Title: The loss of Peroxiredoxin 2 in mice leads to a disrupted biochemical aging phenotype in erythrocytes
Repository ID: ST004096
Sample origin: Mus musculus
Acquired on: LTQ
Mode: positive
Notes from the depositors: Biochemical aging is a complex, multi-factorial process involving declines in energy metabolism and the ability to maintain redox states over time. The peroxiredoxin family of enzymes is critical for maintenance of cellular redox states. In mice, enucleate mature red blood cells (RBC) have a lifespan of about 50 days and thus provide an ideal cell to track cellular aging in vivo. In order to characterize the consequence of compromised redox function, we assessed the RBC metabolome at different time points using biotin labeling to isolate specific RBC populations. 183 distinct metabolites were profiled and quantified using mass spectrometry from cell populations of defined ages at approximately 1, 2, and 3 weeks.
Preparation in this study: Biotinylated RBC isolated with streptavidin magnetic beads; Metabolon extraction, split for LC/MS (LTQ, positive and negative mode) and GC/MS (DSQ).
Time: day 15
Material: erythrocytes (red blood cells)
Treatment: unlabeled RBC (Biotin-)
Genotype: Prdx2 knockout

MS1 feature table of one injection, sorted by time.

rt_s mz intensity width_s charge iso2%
354 402.5 2.0e4 20 - -
354 481.3 1.8e4 2 - -
354 465.4 1.8e4 3 - -
354 514.3 1.6e4 5 - -
354 520.4 1.2e4 7 - -
355 406.2 5.6e4 4 - -
355 491.5 4.6e4 3 - -
355 911.7 2.1e4 2 - -
355 778.3 2.1e4 2 1 -
355 569.7 1.8e4 2 - -
355 371.1 1.3e4 2 - -
355 233.1 1.1e4 4 - -
355 308.4 1.1e4 4 - -
355 388.9 3.8e4 2 - -
355 866.5 1.7e4 3 - -
355 387.3 2.4e4 4 - -
355 194.2 2.3e4 9 - -
355 955.7 2.2e4 3 1 -
355 860.6 1.4e4 5 - -
355 427.9 1.1e4 3 - -
355 259.3 1.0e4 2 - -
356 176.1 1.9e4 12 - -
358 761.6 7.1e4 7 - -
358 777.7 2.1e4 5 - -
358 816.9 5.3e4 5 - -
358 842.3 1.6e4 2 - -
358 657.1 1.2e4 3 - -
358 662.9 1.8e4 2 - -
358 546.1 1.7e4 4 - -
358 179.1 1.3e4 5 - -
358 273.1 1.1e4 2 - -
359 338.4 5.0e4 2 - -
359 664.4 1.7e4 1 - -
359 389.4 1.6e4 3 - -
359 331.2 1.3e4 2 - -
359 645.3 1.1e4 1 - -
359 849.3 1.3e4 2 - -
359 425.4 1.2e4 3 - -
360 970.2 4.2e4 4 - -
360 859.4 3.9e4 3 - -
